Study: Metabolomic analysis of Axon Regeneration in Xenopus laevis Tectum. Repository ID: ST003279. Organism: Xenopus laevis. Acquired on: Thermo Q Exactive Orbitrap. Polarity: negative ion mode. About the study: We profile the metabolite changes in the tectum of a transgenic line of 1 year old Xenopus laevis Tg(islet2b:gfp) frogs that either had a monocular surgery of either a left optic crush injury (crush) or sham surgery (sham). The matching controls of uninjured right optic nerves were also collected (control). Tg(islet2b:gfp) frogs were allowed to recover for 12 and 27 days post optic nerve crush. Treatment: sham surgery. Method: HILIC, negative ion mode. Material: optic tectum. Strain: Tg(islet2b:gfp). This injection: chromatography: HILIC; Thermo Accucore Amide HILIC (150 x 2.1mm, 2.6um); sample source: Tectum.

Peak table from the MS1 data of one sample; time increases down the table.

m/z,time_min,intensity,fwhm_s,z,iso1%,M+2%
186.1031,3.54,2.8e4,5,-,-,-
138.8592,3.54,2.2e4,4,-,-,-
381.1604,3.54,1.9e4,5,-,-,-
173.0844,3.54,1.5e4,5,-,-,-
209.8334,3.54,1.3e4,5,-,-,-
391.1893,3.54,9.4e3,9,-,-,-
166.8325,3.54,9.3e3,5,-,-,-
245.9474,3.54,9.2e3,6,-,-,-
125.8992,3.54,8.4e3,5,-,-,-
221.8522,3.54,7.7e3,5,-,-,-
219.8550,3.54,7.5e3,4,-,-,-
298.0966,3.54,5.8e3,5,-,-,-
155.9697,3.54,5.4e3,5,-,-,-
383.1576,3.54,5.4e3,5,-,-,-
105.0182,3.54,5.3e3,5,-,-,-
239.7603,3.54,5.1e3,7,-,-,-
177.8441,3.54,5.0e3,7,-,-,-
256.8221,3.54,4.6e3,9,-,-,-
118.0036,3.54,4.6e3,7,-,-,-
164.0040,3.54,4.6e3,8,-,-,-
236.0960,3.54,4.4e3,9,-,-,-
162.9021,3.54,4.3e3,5,-,-,-
127.8963,3.54,4.3e3,4,-,-,-
261.8134,3.54,3.8e3,6,-,-,-
258.9161,3.54,3.4e3,5,-,-,-
224.8033,3.54,3.2e3,4,-,-,-
159.8683,3.54,3.0e3,4,-,-,-
277.1309,3.54,2.7e3,9,-,-,-
163.8462,3.54,2.6e3,4,-,-,-
288.0881,3.54,2.6e3,16,-,-,-
300.0314,3.54,2.4e3,6,-,-,-
144.8927,3.54,2.2e3,29,-,-,-
254.0122,3.54,2.0e3,18,-,-,-
329.1315,3.54,2.0e3,16,-,-,-
174.9554,3.54,1.9e3,15,-,-,-
238.0930,3.54,1.8e3,5,-,-,-
436.0717,3.54,1.8e3,17,-,-,-
213.8025,3.54,1.6e3,8,-,-,-
207.8364,3.55,3.6e4,5,-,-,-
205.8393,3.55,3.5e4,5,-,-,-
180.9724,3.55,3.3e4,4,-,-,-
189.8575,3.55,2.7e4,5,-,-,-
248.9606,3.55,2.2e4,4,-,-,-
155.8733,3.55,2.2e4,5,-,-,-
180.8990,3.55,1.9e4,4,-,-,-
158.8459,3.55,1.8e4,4,-,-,-
421.2271,3.55,1.8e4,4,1,29,-
170.8701,3.55,1.8e4,4,-,-,-
123.9010,3.55,1.7e4,5,-,-,-
231.9316,3.55,1.7e4,3,-,-,-
259.8164,3.55,1.6e4,5,-,-,-
316.9482,3.55,1.2e4,4,-,-,-
172.8672,3.55,1.2e4,4,-,-,-
178.8148,3.55,1.0e4,5,-,-,-
146.9377,3.55,8.8e3,4,-,-,-
176.8167,3.55,8.4e3,5,-,-,-
157.8717,3.55,8.2e3,6,-,-,-
182.8961,3.55,5.8e3,4,-,-,-
264.9347,3.55,5.8e3,6,-,-,-
384.9359,3.55,5.5e3,4,-,-,-
250.1117,3.55,5.2e3,6,-,-,-
196.9466,3.55,5.2e3,4,-,-,-
179.9022,3.55,5.0e3,5,-,-,-
232.1091,3.55,4.8e3,5,-,-,-
284.0811,3.55,4.2e3,10,-,-,-
325.1846,3.55,4.2e3,5,-,-,-
270.0654,3.55,4.1e3,9,-,-,-
191.8546,3.55,4.1e3,4,-,-,-
249.9421,3.55,3.7e3,6,-,-,-
126.8800,3.55,3.6e3,5,-,-,-
265.1481,3.55,3.2e3,6,-,-,-
118.9297,3.55,3.0e3,5,-,-,-
298.9432,3.55,2.7e3,6,-,-,-
185.8652,3.55,2.7e3,7,-,-,-
238.8581,3.55,1.7e3,10,-,-,-
245.9888,3.55,1.7e3,21,-,-,-
352.0729,3.61,3.0e4,4,-,-,-
148.9517,3.61,4.2e3,6,-,-,-
87.7325,3.61,1.8e3,4,-,-,-
789.5489,3.61,1.6e3,9,-,-,-
118.9914,3.61,1.6e3,23,-,-,-
248.9732,3.61,1.4e3,6,-,-,-
169.8329,3.68,2.3e3,50,-,-,-
138.8592,3.69,1.4e4,5,-,-,-
112.9821,3.69,5.6e3,5,-,-,-
179.8618,3.69,2.2e3,12,-,-,-
91.8757,3.71,1.6e3,62,-,-,-
171.8313,3.71,1.5e3,21,-,-,-
180.9724,3.73,1.3e4,5,-,-,-
123.9010,3.73,1.2e4,7,-,-,-
144.9909,3.73,1.1e4,19,-,-,-
225.7955,3.73,8.6e3,8,-,-,-
142.8957,3.73,5.2e3,12,-,-,-
177.8648,3.73,3.7e3,20,-,-,-
130.9556,3.73,3.0e3,12,-,-,-
258.9160,3.73,2.5e3,12,-,-,-
127.8963,3.73,2.0e3,7,-,-,-
257.8193,3.75,3.4e4,6,-,-,-
138.8592,3.75,2.0e4,4,-,-,-
155.8733,3.75,2.0e4,6,-,-,-
221.8003,3.75,1.9e4,8,-,-,-
186.1031,3.75,1.7e4,7,-,-,-
196.8109,3.75,1.6e4,9,-,-,-
223.7984,3.75,1.6e4,9,-,-,-
186.0014,3.75,1.5e4,6,1,14,-
105.0181,3.75,1.3e4,3,-,-,-
259.8164,3.75,1.2e4,6,-,-,-
173.0844,3.75,7.6e3,4,-,-,-
176.8167,3.75,6.4e3,6,-,-,-
197.8027,3.75,6.1e3,6,-,-,-
125.8992,3.75,6.0e3,6,-,-,-
305.9635,3.75,5.9e3,6,-,-,-
259.0501,3.75,5.3e3,5,-,-,-
206.0125,3.75,4.5e3,17,-,-,-
155.9697,3.75,4.4e3,6,-,-,-
157.8702,3.75,4.3e3,8,-,-,-
185.8651,3.75,3.7e3,5,-,-,-
250.1117,3.75,3.5e3,13,-,-,-
293.0895,3.75,3.3e3,10,-,-,-
199.7996,3.75,3.1e3,5,-,-,-
321.1031,3.75,3.1e3,8,-,-,-
167.8359,3.75,2.9e3,20,-,-,-
188.9326,3.75,2.8e3,5,-,-,-
214.8797,3.75,2.8e3,6,-,-,-
256.8220,3.75,2.5e3,5,-,-,-
249.0994,3.75,2.4e3,13,-,-,-
98.9056,3.75,2.1e3,6,-,-,-
236.0806,3.75,2.1e3,4,-,-,-
213.8026,3.75,1.7e3,6,-,-,-
124.9540,3.75,1.7e3,7,-,-,-
135.0749,3.75,1.7e3,4,-,-,-
157.8622,3.75,1.6e3,4,-,-,-
115.0026,3.75,1.5e3,12,-,-,-
87.7323,3.75,1.4e3,15,-,-,-
255.8222,3.76,3.6e4,6,-,-,-
128.9586,3.76,2.6e4,5,-,-,-
158.8459,3.76,2.6e4,5,-,-,-
148.0065,3.76,2.4e4,6,-,-,-
151.0253,3.76,2.3e4,5,-,-,-
170.8701,3.76,2.1e4,7,-,-,-
180.8990,3.76,1.9e4,6,-,-,-
231.9316,3.76,1.8e4,5,-,-,-
189.9310,3.76,1.5e4,5,-,-,-
172.8672,3.76,1.3e4,5,-,-,-
524.2787,3.76,1.2e4,5,1,22,-
146.9377,3.76,8.9e3,6,-,-,-
178.8148,3.76,8.8e3,6,-,-,-
245.9473,3.76,7.6e3,5,-,-,-
179.9021,3.76,7.0e3,5,-,-,-
182.8961,3.76,6.5e3,6,-,-,-
102.9557,3.76,6.5e3,5,-,-,-
307.9609,3.76,6.1e3,6,-,-,-
221.8522,3.76,5.3e3,4,-,-,-
267.9531,3.76,5.2e3,4,-,-,-
182.0220,3.76,4.8e3,4,-,-,-
264.9347,3.76,4.7e3,6,-,-,-
219.8551,3.76,4.6e3,7,-,-,-
191.8546,3.76,4.4e3,6,-,-,-
204.9437,3.76,4.2e3,6,-,-,-
94.9796,3.76,4.1e3,6,-,-,-
500.2788,3.76,4.0e3,8,-,-,-
126.8800,3.76,3.9e3,9,-,-,-
277.1308,3.76,3.5e3,5,-,-,-
197.0312,3.76,3.5e3,4,-,-,-
284.0811,3.76,3.4e3,5,-,-,-
234.9875,3.76,3.3e3,7,-,-,-
249.9422,3.76,3.2e3,6,-,-,-
214.0214,3.76,3.0e3,4,-,-,-
498.2633,3.76,3.0e3,6,-,-,-
118.0135,3.76,2.8e3,5,-,-,-
309.9584,3.76,2.5e3,9,-,-,-
268.0763,3.76,2.5e3,9,-,-,-
263.1152,3.76,2.5e3,9,-,-,-
227.7935,3.76,2.5e3,9,-,-,-
259.9632,3.76,2.4e3,3,-,-,-
181.8993,3.76,2.4e3,5,-,-,-
789.5682,3.76,2.2e3,16,-,-,-
566.3469,3.76,2.1e3,6,-,-,-
281.9687,3.76,2.0e3,5,-,-,-
174.8643,3.76,2.0e3,8,-,-,-
104.9527,3.76,1.9e3,4,-,-,-
258.8191,3.76,1.9e3,12,-,-,-
179.8413,3.76,1.9e3,5,-,-,-
127.0003,3.76,1.8e3,9,-,-,-
184.8859,3.76,1.6e3,5,-,-,-
230.0072,3.76,1.5e3,4,-,-,-
248.9606,3.78,1.4e4,7,-,-,-
137.0082,3.78,9.1e3,5,-,-,-
316.9481,3.78,7.1e3,7,-,-,-
196.9465,3.78,5.4e3,5,-,-,-
384.9359,3.78,4.6e3,6,-,-,-
145.9408,3.78,2.8e3,7,-,-,-
332.9223,3.78,2.5e3,8,-,-,-
223.8493,3.78,2.0e3,5,-,-,-
162.8344,3.78,2.0e3,7,-,-,-
789.6013,3.78,1.9e3,6,-,-,-
194.9148,3.78,1.8e3,6,-,-,-
87.7342,3.80,1.4e3,14,-,-,-
84.9499,3.89,2.5e4,4,-,-,-
129.9747,3.89,1.8e3,6,-,-,-
